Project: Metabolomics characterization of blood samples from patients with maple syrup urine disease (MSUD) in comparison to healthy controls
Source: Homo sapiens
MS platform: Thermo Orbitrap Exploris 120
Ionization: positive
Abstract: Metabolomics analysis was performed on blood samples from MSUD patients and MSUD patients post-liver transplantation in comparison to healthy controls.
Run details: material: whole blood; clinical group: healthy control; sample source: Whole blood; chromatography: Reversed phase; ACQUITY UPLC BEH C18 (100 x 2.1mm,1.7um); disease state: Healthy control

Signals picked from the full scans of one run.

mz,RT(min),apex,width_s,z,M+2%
140.962,0.05,2.5e5,7,-,-
160.970,0.06,1.1e5,5,-,-
202.078,0.06,1.5e6,3,-,-
142.962,0.06,2.8e5,4,1,-
361.912,0.06,1.7e5,5,-,-
116.948,0.06,1.6e5,5,-,-
259.894,0.06,1.3e5,7,-,-
187.964,0.06,1.2e5,6,-,-
146.938,0.07,3.6e5,5,-,-
142.959,0.07,2.0e5,5,1,-
158.972,0.07,1.5e5,10,-,-
200.000,0.07,1.5e5,5,-,-
287.889,0.07,1.4e5,3,-,-
164.948,0.07,8.3e5,6,1,-
113.964,0.07,7.5e5,5,1,-
139.963,0.07,4.9e5,5,-,-
157.974,0.07,3.2e5,5,-,-
155.975,0.07,2.0e5,9,1,-
338.896,0.07,1.3e5,6,-,-
117.946,0.07,1.2e5,8,-,-
241.884,0.07,1.0e5,7,-,-
202.078,0.07,1.4e6,1,-,-
131.974,0.07,2.1e5,5,-,-
90.948,0.07,1.6e5,5,-,-
177.980,0.07,1.3e5,5,-,-
347.018,0.08,1.4e5,8,-,-
134.958,0.08,1.4e5,6,-,-
143.959,0.08,6.6e5,3,1,-
101.096,0.09,5.0e5,15,-,-
202.078,0.12,1.5e6,2,-,-
202.078,0.13,1.4e6,1,-,-
200.972,0.16,1.5e6,11,-,-
202.078,0.21,1.4e6,8,-,-
426.821,0.22,1.6e5,14,-,-
130.967,0.22,1.3e5,12,-,-
161.970,0.23,1.2e6,12,-,-
143.959,0.23,6.5e5,19,-,-
153.956,0.25,8.5e5,14,-,-
114.972,0.27,2.2e5,14,-,-
204.967,0.27,1.5e5,13,-,-
156.966,0.27,1.3e5,14,-,-
107.951,0.28,1.6e5,15,-,-
135.945,0.28,1.5e6,15,-,-
163.940,0.28,1.2e6,9,-,-
177.956,0.28,3.9e5,21,-,-
125.961,0.29,1.7e5,13,-,-
482.811,0.29,8.0e5,14,-,-
181.951,0.29,6.5e5,14,-,-
454.816,0.29,5.4e5,14,-,-
202.078,0.30,1.4e6,3,-,-
74.096,0.30,8.9e5,10,-,-
163.940,0.33,1.2e6,5,1,-
213.923,0.33,3.2e5,13,-,-
448.291,0.33,2.0e5,18,-,-
231.933,0.33,1.8e5,13,-,-
202.078,0.34,1.4e6,3,-,-
161.970,0.34,1.1e6,5,-,-
93.602,0.35,1.2e6,1,-,-
85.089,0.35,1.1e6,1,-,-
167.154,0.35,1.1e5,16,-,-
223.064,0.36,7.4e5,24,-,-
85.590,0.37,3.1e5,4,-,-
94.104,0.38,4.0e5,3,-,-
102.617,0.38,3.2e5,3,-,-
261.550,0.38,1.2e5,2,-,-
297.011,0.38,1.1e5,2,-,-
71.073,0.38,6.6e5,2,-,-
305.148,0.39,4.3e5,2,-,-
148.027,0.39,1.8e5,1,-,-
295.119,0.39,1.1e5,3,-,-
129.139,0.40,1.2e6,5,1,-
112.112,0.40,3.1e5,4,-,-
248.900,0.40,2.1e5,3,-,-
147.162,0.40,1.6e5,3,-,-
251.923,0.40,1.2e5,2,-,-
195.021,0.40,1.1e5,2,-,-
182.962,0.40,4.1e5,1,-,-
315.067,0.40,1.9e5,3,-,-
194.480,0.40,1.6e5,2,-,-
202.469,0.40,1.2e5,3,-,-
119.019,0.41,5.2e5,2,-,-
221.931,0.41,4.1e5,3,1,19
204.220,0.41,4.1e5,4,-,-
152.969,0.41,3.5e5,2,-,-
100.025,0.41,3.4e5,2,-,-
250.934,0.41,2.5e5,3,-,-
145.000,0.41,2.3e5,3,-,-
175.045,0.41,1.9e5,3,-,-
263.010,0.41,1.4e5,2,-,-
184.960,0.41,1.4e5,2,-,-
177.007,0.41,1.2e5,2,-,-
206.529,0.41,1.2e5,2,-,-
147.050,0.41,6.5e5,2,-,-
261.005,0.41,4.9e5,2,-,-
402.936,0.41,4.7e5,2,1,-
159.014,0.41,4.6e5,3,-,-
106.963,0.41,4.5e5,2,-,-
174.991,0.41,3.6e5,2,-,-
127.024,0.41,3.5e5,2,-,-
179.004,0.41,2.9e5,2,-,-
161.029,0.41,2.5e5,3,-,-
161.012,0.41,2.4e5,2,-,-
246.979,0.41,2.4e5,2,-,-
193.002,0.41,2.3e5,3,-,-
328.898,0.41,2.2e5,2,-,-
170.066,0.41,2.1e5,2,-,-
333.878,0.41,2.0e5,2,-,-
175.031,0.41,1.9e5,2,-,-
231.035,0.41,1.8e5,2,-,-
317.901,0.41,1.7e5,3,-,-
261.031,0.41,1.7e5,2,-,-
186.061,0.41,1.6e5,2,-,-
263.003,0.41,1.5e5,2,-,-
244.947,0.41,1.5e5,2,-,-
184.028,0.41,1.2e5,2,-,-
122.629,0.41,1.1e5,3,-,-
99.531,0.42,1.5e6,2,-,-
201.974,0.42,1.5e6,2,1,13
145.035,0.42,1.2e6,2,1,68
162.007,0.42,8.3e5,2,-,-
81.521,0.42,7.7e5,2,-,-
142.035,0.42,4.7e5,2,-,-
232.923,0.42,4.4e5,3,-,-
173.066,0.42,3.8e5,2,-,-
79.520,0.42,3.6e5,2,-,-
234.181,0.42,3.5e5,2,-,-
160.993,0.42,3.4e5,2,-,-
91.028,0.42,3.3e5,2,-,-
170.030,0.42,3.0e5,2,-,-
512.887,0.42,2.9e5,2,-,-
162.991,0.42,2.7e5,3,-,-
194.981,0.42,2.6e5,2,-,-
190.002,0.42,2.6e5,3,-,-
255.939,0.42,2.5e5,3,-,-
163.028,0.42,2.2e5,2,-,-
198.540,0.42,2.2e5,2,-,-
262.006,0.42,1.9e5,2,-,-
225.987,0.42,1.8e5,2,-,-
158.037,0.42,1.7e5,3,-,-
144.981,0.42,1.6e5,2,-,-
92.522,0.42,1.5e5,2,-,-
193.056,0.42,1.4e5,1,-,-
514.884,0.42,1.4e5,2,-,-
293.898,0.42,1.3e5,2,-,-
181.002,0.42,1.2e5,2,-,-
186.007,0.42,1.1e5,2,-,-
276.948,0.42,1.1e5,2,-,-
171.992,0.42,1.1e6,3,-,-
147.025,0.42,1.1e6,2,-,-
221.982,0.42,1.1e6,2,1,-
68.982,0.42,9.7e5,3,-,-
214.918,0.42,9.0e5,3,-,-
198.940,0.42,8.8e5,2,1,13
147.014,0.42,8.6e5,2,1,27
168.051,0.42,6.8e5,2,-,-
249.926,0.42,6.7e5,3,-,-
177.024,0.42,6.5e5,3,-,-
222.979,0.42,6.4e5,2,-,-
88.953,0.42,6.0e5,2,-,-
143.002,0.42,6.0e5,2,-,-
165.024,0.42,5.3e5,2,-,-
287.959,0.42,4.9e5,2,-,-
157.015,0.42,4.7e5,2,-,-
152.036,0.42,4.1e5,2,-,-
144.992,0.42,3.6e5,3,-,-
175.025,0.42,3.1e5,2,-,-
190.989,0.42,2.9e5,2,-,-
163.003,0.42,2.8e5,3,-,-
173.029,0.42,2.7e5,3,-,-
169.046,0.42,2.3e5,3,-,-
191.040,0.42,2.3e5,2,-,-
238.954,0.42,2.2e5,2,-,-
418.914,0.42,2.2e5,2,-,-
260.010,0.42,2.2e5,2,-,-
165.036,0.42,2.1e5,2,-,-
118.035,0.42,1.8e5,2,-,-
382.928,0.42,1.8e5,2,-,-
165.061,0.42,1.8e5,2,-,-
124.974,0.42,1.7e5,2,-,-
265.903,0.42,1.7e5,3,-,-
224.990,0.42,1.6e5,2,-,-
67.510,0.42,1.6e5,2,-,-
147.990,0.42,1.6e5,2,-,-
102.128,0.42,1.6e5,25,-,-
189.061,0.42,1.5e5,2,-,-
334.962,0.42,1.4e5,2,-,-
72.081,0.42,1.3e5,2,-,-
414.884,0.42,1.3e5,2,-,-
429.848,0.42,1.3e5,2,-,-
236.921,0.42,1.3e5,2,-,-
192.984,0.42,1.3e5,2,-,-
256.982,0.42,1.3e5,2,-,-
260.016,0.42,1.2e5,2,-,-
252.934,0.42,1.2e5,2,-,-
217.951,0.43,1.5e6,2,1,-
286.958,0.43,1.1e6,3,-,-
330.931,0.43,9.4e5,3,1,32
116.071,0.43,8.7e5,2,-,-
257.977,0.43,8.3e5,2,1,-
304.969,0.43,8.1e5,2,1,27
400.939,0.43,8.1e5,2,-,-
239.967,0.43,7.8e5,2,1,14
302.936,0.43,5.5e5,2,1,-
288.956,0.43,5.4e5,2,1,-
182.962,0.43,4.8e5,2,-,-
398.906,0.43,4.7e5,2,1,34
364.919,0.43,4.1e5,2,-,-
417.917,0.43,3.3e5,2,-,-
204.929,0.43,3.3e5,3,-,-
138.991,0.43,3.2e5,3,-,-
259.015,0.43,2.9e5,3,-,-
129.979,0.43,2.6e5,2,-,-
426.901,0.43,2.3e5,2,-,-
163.045,0.43,2.1e5,2,-,-
189.007,0.43,2.0e5,2,-,-
460.889,0.43,2.0e5,1,-,-
252.972,0.43,2.0e5,2,-,-
274.992,0.43,1.7e5,2,-,-
333.965,0.43,1.7e5,2,-,-
268.948,0.43,1.6e5,2,-,-
314.953,0.43,1.5e5,2,-,-
231.218,0.43,1.5e5,4,-,-
262.956,0.43,1.4e5,2,-,-
273.950,0.43,1.3e5,3,-,-
258.963,0.43,1.3e5,1,-,-
383.929,0.43,1.2e5,2,-,-
471.208,0.43,1.2e5,3,-,-
348.942,0.43,1.2e6,2,1,24
250.939,0.43,1.0e6,3,-,-
346.909,0.43,9.9e5,2,1,13
416.916,0.43,7.0e5,2,-,-
130.086,0.43,6.7e5,2,-,-
442.878,0.43,4.2e5,2,1,29
401.940,0.43,4.1e5,2,-,-
458.856,0.43,3.5e5,1,-,-
332.964,0.43,3.1e5,2,-,-
148.116,0.43,2.7e5,2,-,-
312.921,0.43,1.9e5,2,-,-
362.886,0.43,1.9e5,2,-,-
284.926,0.43,1.9e5,2,-,-
287.057,0.43,1.7e5,1,-,-
513.888,0.43,1.5e5,2,-,-
164.040,0.43,1.4e5,3,-,-
528.864,0.43,1.2e5,2,-,-
215.088,0.44,2.9e5,2,-,-
244.250,0.44,2.4e5,3,-,-
203.231,0.44,1.4e5,3,-,-
231.065,0.44,1.3e5,1,-,-
268.960,0.44,6.6e5,2,1,-
334.911,0.44,6.2e5,2,1,42
284.934,0.44,5.8e5,2,-,-
366.862,0.44,5.6e5,1,-,-
152.947,0.44,3.9e5,2,-,-
350.889,0.44,3.5e5,1,-,-
282.901,0.44,3.4e5,1,-,-
300.912,0.44,3.4e5,1,-,-
266.928,0.44,3.1e5,1,-,-
187.192,0.44,2.6e5,4,-,-
286.932,0.44,2.6e5,1,-,-
318.937,0.44,2.3e5,1,-,-
420.897,0.44,1.8e5,1,-,-
352.883,0.44,1.7e5,1,-,-
250.950,0.44,1.5e5,1,-,-
382.840,0.44,1.4e5,1,-,-
298.879,0.44,1.2e5,1,-,-
502.835,0.44,9.3e5,1,1,45
518.809,0.44,8.2e5,1,-,-
434.850,0.44,5.9e5,1,-,-
486.860,0.44,5.4e5,1,-,-
418.873,0.44,5.0e5,2,-,-
586.797,0.44,4.8e5,1,-,-
204.957,0.44,4.3e5,2,-,-
654.785,0.44,4.2e5,1,-,-
534.787,0.44,4.2e5,1,-,-
220.935,0.44,4.0e5,2,-,-
450.824,0.44,4.0e5,1,-,-
570.823,0.44,4.0e5,1,-,-
520.806,0.44,3.8e5,1,-,-
402.899,0.44,3.8e5,1,-,-
350.885,0.44,3.7e5,2,-,-
602.773,0.44,3.3e5,2,-,-
154.980,0.44,2.9e5,2,-,-
284.938,0.44,2.9e5,1,-,-
738.746,0.44,2.8e5,2,-,-
550.764,0.44,2.5e5,1,-,-
436.846,0.44,2.4e5,1,-,-
638.810,0.44,2.3e5,1,-,-
588.795,0.44,2.3e5,1,-,-
420.870,0.44,2.1e5,1,-,-
554.848,0.44,2.0e5,1,-,-
470.886,0.44,1.9e5,1,-,-
168.921,0.44,1.8e5,2,-,-
136.970,0.44,1.6e5,2,-,-
824.707,0.44,1.6e5,1,-,-
288.918,0.45,1.5e6,2,-,-
252.882,0.45,1.0e6,2,-,-
324.862,0.45,4.8e5,2,-,-
220.931,0.45,4.5e5,2,-,-
670.759,0.45,3.6e5,2,-,-
272.944,0.45,2.8e5,1,-,-
822.707,0.45,2.5e5,1,-,-
722.772,0.45,2.3e5,1,-,-
672.757,0.45,1.9e5,1,-,-
576.842,0.45,1.6e5,1,-,-
170.958,0.45,1.5e5,2,-,-
372.879,0.45,1.5e6,2,1,34
556.778,0.45,1.5e6,2,1,44
404.828,0.45,1.4e6,2,1,42
440.867,0.45,1.1e6,2,1,24
692.752,0.45,9.9e5,1,1,44
708.727,0.45,9.8e5,1,1,47
524.829,0.45,9.7e5,2,-,-
640.740,0.45,8.9e5,2,-,-
608.791,0.45,8.7e5,2,1,42
572.753,0.45,7.3e5,2,-,-
338.842,0.45,6.7e5,2,-,-
490.788,0.45,6.0e5,2,-,-
420.805,0.45,6.0e5,2,-,-
676.778,0.45,5.6e5,2,1,44
776.714,0.45,5.1e5,2,1,59
760.739,0.45,5.0e5,1,1,50
724.701,0.45,4.7e5,2,-,-
356.906,0.45,4.5e5,2,-,-
592.817,0.45,4.2e5,2,-,-
112.087,0.45,4.0e5,5,-,-
726.699,0.45,3.5e5,1,1,-
508.855,0.45,3.4e5,2,-,-
828.727,0.45,3.0e5,1,-,-
754.719,0.45,2.9e5,1,-,-
424.893,0.45,2.7e5,1,-,-
770.692,0.45,2.4e5,1,-,-
660.804,0.45,2.3e5,1,-,-
506.765,0.45,1.9e5,1,-,-
422.803,0.45,1.9e5,1,-,-
862.674,0.45,1.6e5,1,-,-
376.931,0.45,1.2e5,1,-,-
624.765,0.46,1.2e6,2,1,45
298.187,0.46,6.5e5,3,-,-
504.767,0.46,4.2e5,2,-,-
792.689,0.46,4.1e5,1,-,-
642.737,0.46,3.8e5,1,-,-
698.772,0.46,3.6e5,1,-,-
309.125,0.46,3.6e5,4,-,-
574.750,0.46,3.4e5,1,-,-
860.676,0.46,3.3e5,1,-,-
656.715,0.46,3.1e5,1,-,-
844.701,0.46,2.9e5,1,-,-
614.811,0.46,2.7e5,1,-,-
794.687,0.46,2.7e5,1,-,-
884.668,0.46,2.6e5,1,-,-
744.765,0.46,2.6e5,2,-,-
158.964,0.46,2.6e5,3,-,-
876.650,0.46,2.5e5,1,-,-
686.732,0.46,2.4e5,2,-,-
344.984,0.46,2.3e5,2,-,-
808.663,0.46,2.0e5,1,-,-
812.671,0.46,1.9e5,1,-,-
846.698,0.46,1.8e5,1,-,-
588.728,0.46,1.8e5,1,-,-
310.187,0.46,1.5e5,1,-,-
658.713,0.46,1.5e5,1,-,-
336.143,0.46,1.4e5,2,-,-
930.662,0.46,1.0e5,1,-,-
678.706,0.46,1.4e6,2,-,-
106.951,0.46,1.2e6,3,-,-
730.720,0.46,1.2e6,1,-,-
630.785,0.46,1.1e6,1,-,-
610.719,0.46,1.1e6,2,-,-
746.694,0.46,1.0e6,1,-,-
223.025,0.46,1.0e6,2,-,-
209.009,0.46,1.0e6,3,-,-
460.768,0.46,9.8e5,2,-,-
544.729,0.46,9.4e5,1,-,-
174.938,0.46,9.3e5,2,-,-
814.682,0.46,8.2e5,1,-,-
714.746,0.46,8.2e5,1,-,-
294.844,0.46,8.1e5,2,-,-
90.977,0.46,8.1e5,3,-,-
546.823,0.46,7.8e5,2,-,-
462.862,0.46,7.3e5,2,-,-
798.708,0.46,7.3e5,1,1,52
680.705,0.46,7.0e5,1,-,-
762.668,0.46,6.7e5,1,-,-
564.795,0.46,6.7e5,2,-,-
830.656,0.46,6.4e5,1,-,-
732.718,0.46,5.6e5,1,-,-
226.951,0.46,5.4e5,2,-,-
816.680,0.46,5.2e5,1,-,-
694.683,0.46,5.1e5,2,-,-
193.035,0.46,5.1e5,3,-,-
748.692,0.46,5.1e5,1,-,-
782.734,0.46,4.9e5,1,-,-
612.717,0.46,4.8e5,2,-,-
376.807,0.46,4.3e5,2,-,-
882.669,0.46,4.1e5,1,-,-
530.753,0.46,4.0e5,1,-,-
514.779,0.46,3.9e5,1,-,-
898.643,0.46,3.7e5,1,-,-
310.913,0.46,3.6e5,2,-,-
244.924,0.46,3.6e5,2,-,-
